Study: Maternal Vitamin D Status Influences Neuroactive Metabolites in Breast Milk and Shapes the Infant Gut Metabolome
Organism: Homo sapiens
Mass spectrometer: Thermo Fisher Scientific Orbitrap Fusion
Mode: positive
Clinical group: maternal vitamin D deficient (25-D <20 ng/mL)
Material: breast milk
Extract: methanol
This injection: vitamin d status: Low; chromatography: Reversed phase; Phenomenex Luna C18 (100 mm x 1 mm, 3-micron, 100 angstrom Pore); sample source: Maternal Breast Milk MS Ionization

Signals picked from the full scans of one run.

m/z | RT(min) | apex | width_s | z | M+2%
371.300 | 12.73 | 6.1e4 | 4 | - | -
371.227 | 12.73 | 2.1e4 | 2 | - | -
578.337 | 12.73 | 1.8e4 | 9 | 1 | -
606.369 | 12.73 | 1.4e4 | 8 | - | -
531.264 | 12.73 | 1.4e4 | 9 | - | -
548.291 | 12.74 | 1.5e4 | 9 | - | -
369.212 | 12.75 | 1.4e4 | 12 | - | -
386.238 | 12.76 | 1.8e4 | 12 | - | -
416.285 | 12.76 | 5.3e4 | 13 | - | -
399.259 | 12.76 | 4.8e4 | 11 | 1 | -
446.295 | 12.76 | 1.3e4 | 12 | - | -
414.270 | 12.78 | 1.4e4 | 13 | - | -
371.348 | 12.79 | 1.3e4 | 4 | - | -
251.149 | 12.79 | 1.3e4 | 13 | - | -
417.288 | 12.79 | 1.2e4 | 11 | - | -
318.196 | 12.80 | 5.4e4 | 8 | 2 | -
444.316 | 12.80 | 3.3e4 | 11 | - | -
562.379 | 12.80 | 2.0e4 | 7 | - | -
363.254 | 12.80 | 1.4e4 | 13 | - | -
202.126 | 12.81 | 1.3e4 | 31 | - | -
534.348 | 12.82 | 2.7e4 | 8 | - | -
517.321 | 12.82 | 2.6e4 | 9 | 1 | -
635.384 | 12.82 | 2.5e4 | 9 | 1 | -
371.367 | 12.84 | 1.5e4 | 5 | - | -
371.301 | 12.85 | 6.9e4 | 10 | - | -
129.055 | 12.86 | 1.2e5 | 19 | - | -
172.133 | 12.86 | 1.6e4 | 38 | - | -
177.127 | 12.87 | 1.7e4 | 8 | - | -
270.042 | 12.87 | 1.5e4 | 7 | - | -
622.363 | 12.87 | 1.3e4 | 8 | - | -
371.292 | 12.87 | 1.3e4 | 6 | - | -
201.976 | 12.87 | 1.2e4 | 4 | - | -
269.034 | 12.87 | 1.2e4 | 8 | - | -
370.280 | 12.90 | 2.0e4 | 13 | 1 | -
325.222 | 12.91 | 2.7e4 | 14 | - | -
272.043 | 12.91 | 1.2e4 | 8 | - | -
348.722 | 12.93 | 1.5e4 | 9 | - | -
371.301 | 12.93 | 6.6e4 | 10 | 1 | -
443.285 | 12.93 | 4.0e4 | 10 | - | -
578.374 | 12.95 | 1.7e4 | 10 | - | -
282.027 | 12.95 | 1.2e4 | 7 | - | -
139.075 | 12.97 | 7.1e4 | 7 | 1 | -
340.209 | 12.97 | 4.3e4 | 9 | 2 | -
325.024 | 12.97 | 4.3e4 | 7 | - | -
185.081 | 12.97 | 7.8e4 | 7 | - | -
460.311 | 12.97 | 5.3e4 | 10 | 1 | -
488.342 | 12.97 | 2.7e4 | 9 | 1 | -
323.054 | 12.97 | 1.9e4 | 7 | - | -
371.262 | 12.97 | 1.6e4 | 7 | - | -
280.027 | 12.97 | 1.4e4 | 7 | - | -
342.249 | 12.97 | 1.3e4 | 14 | - | -
561.347 | 12.98 | 1.9e4 | 9 | - | -
165.983 | 12.98 | 1.7e4 | 103 | - | -
129.055 | 13.00 | 1.1e5 | 5 | - | -
371.329 | 13.00 | 7.8e4 | 22 | - | -
371.348 | 13.05 | 1.3e4 | 5 | - | -
129.055 | 13.06 | 1.1e5 | 7 | - | -
362.223 | 13.07 | 2.4e4 | 9 | - | -
370.735 | 13.08 | 1.4e4 | 7 | - | -
371.300 | 13.09 | 5.8e4 | 6 | - | -
130.008 | 13.09 | 2.0e4 | 522 | - | -
209.094 | 13.09 | 1.6e4 | 35 | - | -
371.292 | 13.09 | 1.4e4 | 8 | - | -
371.332 | 13.11 | 6.1e4 | 4 | - | -
487.311 | 13.11 | 3.6e4 | 11 | 1 | -
504.337 | 13.12 | 4.2e4 | 11 | 1 | -
386.275 | 13.12 | 3.0e4 | 14 | - | -
532.368 | 13.12 | 2.2e4 | 11 | - | -
414.306 | 13.12 | 1.9e4 | 13 | - | -
369.248 | 13.13 | 3.5e4 | 13 | 1 | -
384.235 | 13.17 | 1.4e4 | 10 | 2 | -
129.055 | 13.17 | 1.2e5 | 4 | - | -
371.300 | 13.18 | 6.0e4 | 6 | 1 | -
232.170 | 13.24 | 1.6e4 | 8 | - | -
257.175 | 13.25 | 2.1e4 | 10 | - | -
129.055 | 13.25 | 1.1e5 | 6 | - | -
371.265 | 13.25 | 1.7e4 | 14 | - | -
548.363 | 13.26 | 4.1e4 | 11 | 1 | -
274.038 | 13.26 | 2.2e4 | 12 | - | -
267.159 | 13.26 | 2.2e4 | 12 | - | -
149.071 | 13.26 | 1.4e4 | 10 | - | -
531.337 | 13.27 | 3.2e4 | 10 | 1 | -
239.164 | 13.27 | 2.2e4 | 10 | - | -
293.196 | 13.27 | 2.2e4 | 12 | - | -
371.300 | 13.28 | 7.1e4 | 11 | - | -
576.394 | 13.28 | 1.8e4 | 10 | - | -
273.167 | 13.30 | 3.4e4 | 15 | - | -
252.189 | 13.30 | 1.7e4 | 15 | - | -
430.301 | 13.31 | 3.3e4 | 13 | - | -
371.364 | 13.31 | 1.2e4 | 4 | - | -
372.304 | 13.32 | 1.7e4 | 7 | - | -
251.185 | 13.33 | 1.2e5 | 16 | - | -
219.099 | 13.33 | 2.7e4 | 8 | - | -
458.332 | 13.33 | 2.2e4 | 10 | - | -
296.243 | 13.34 | 3.2e4 | 14 | 1 | -
413.274 | 13.34 | 3.2e4 | 12 | 1 | -
296.034 | 13.34 | 1.5e4 | 12 | - | -
185.117 | 13.35 | 1.3e4 | 7 | - | -
371.368 | 13.35 | 1.2e4 | 18 | - | -
179.107 | 13.36 | 8.8e4 | 14 | 1 | -
